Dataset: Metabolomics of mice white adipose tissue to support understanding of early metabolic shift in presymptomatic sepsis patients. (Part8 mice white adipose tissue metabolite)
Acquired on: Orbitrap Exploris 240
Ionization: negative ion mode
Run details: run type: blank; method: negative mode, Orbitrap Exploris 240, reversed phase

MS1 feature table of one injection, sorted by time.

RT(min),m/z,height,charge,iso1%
7.39,242.038,6.4e4,-,-
7.39,371.255,5.5e4,-,-
7.39,344.864,2.3e4,-,-
7.40,383.966,1.1e5,-,-
7.40,398.939,6.6e4,-,-
7.40,225.008,6.6e4,-,-
7.40,102.934,5.2e4,-,-
7.40,271.119,3.5e4,-,-
7.40,524.870,3.5e4,-,-
7.41,185.082,8.8e4,-,-
7.41,84.991,2.8e4,-,-
7.42,133.907,5.1e4,-,-
7.42,273.134,2.8e4,-,-
7.44,210.077,5.7e4,-,-
7.45,186.114,5.6e4,-,-
7.46,431.030,4.8e4,-,-
7.46,403.197,3.6e4,-,-
7.46,496.790,3.0e4,-,-
7.47,313.112,2.5e4,-,-
7.48,532.790,3.2e4,-,-
7.48,271.166,2.4e4,-,-
7.49,395.892,2.6e4,-,-
7.51,183.856,3.0e4,-,-
7.53,100.953,2.9e4,-,-
7.55,185.118,8.7e4,-,-
7.55,269.085,4.9e4,-,-
7.55,326.188,2.7e4,-,-
7.55,576.862,2.6e4,-,-
7.56,294.065,7.3e4,-,-
7.56,190.949,3.3e4,-,-
7.56,511.819,3.2e4,-,-
7.56,654.803,2.7e4,-,-
7.56,738.767,2.5e4,-,-
7.58,417.213,6.7e4,-,-
7.59,152.035,7.7e4,-,-
7.59,287.150,4.6e4,-,-
7.59,494.816,2.7e4,-,-
7.60,83.931,3.2e4,-,-
7.60,165.894,2.3e4,-,-
7.61,159.102,3.5e4,-,-
7.61,222.841,2.8e4,-,-
7.62,390.872,2.6e4,-,-
7.62,557.813,2.3e4,-,-
7.63,133.907,7.0e4,-,-
7.63,346.863,3.3e4,-,-
7.63,355.850,2.7e4,-,-
7.63,475.780,2.6e4,-,-
7.63,114.990,2.5e4,-,-
7.65,221.082,6.6e4,-,-
7.65,389.948,6.1e4,-,-
7.65,452.849,2.9e4,-,-
7.65,239.129,2.8e4,-,-
7.65,380.922,2.4e4,-,-
7.66,102.934,7.0e4,-,-
7.66,241.145,2.9e4,-,-
7.67,305.870,2.8e4,-,-
7.67,439.836,2.7e4,-,-
7.67,293.177,2.4e4,-,-
7.68,413.191,6.9e4,-,-
7.69,329.085,9.9e4,-,-
7.69,373.045,4.3e4,-,-
7.69,489.973,4.0e4,-,-
7.69,386.860,3.5e4,-,-
7.69,464.880,3.2e4,-,-
7.69,325.148,2.6e4,-,-
7.69,505.049,2.5e4,-,-
7.70,101.981,5.1e4,-,-
7.70,325.906,3.6e4,-,-
7.70,128.035,2.5e4,-,-
7.71,415.234,3.4e4,-,-
7.71,212.921,3.2e4,-,-
7.71,265.148,3.0e4,-,-
7.71,394.817,2.8e4,-,-
7.72,283.101,5.1e4,-,-
7.72,392.894,3.1e4,-,-
7.72,104.929,2.9e4,-,-
7.73,223.028,8.8e4,-,-
7.73,457.982,7.2e4,-,-
7.73,368.977,6.8e4,-,-
7.73,173.118,5.4e4,-,-
7.73,385.021,3.5e4,-,-
7.73,202.929,2.8e4,-,-
7.73,666.766,2.8e4,-,-
7.73,458.862,2.6e4,-,-
7.74,556.764,5.7e4,-,-
7.74,131.944,3.6e4,-,-
7.74,224.909,3.3e4,-,-
7.74,417.850,3.1e4,-,-
7.74,860.677,2.9e4,-,-
7.74,355.850,2.7e4,-,-
7.74,480.811,2.7e4,-,-
7.74,263.866,2.4e4,-,-
7.76,416.207,9.8e4,-,-
7.76,219.951,5.5e4,-,-
7.76,442.167,4.1e4,-,-
7.76,530.792,3.9e4,-,-
7.76,248.922,3.5e4,-,-
7.77,200.859,4.3e4,-,-
7.77,201.867,3.3e4,-,-
7.77,678.797,3.0e4,-,-
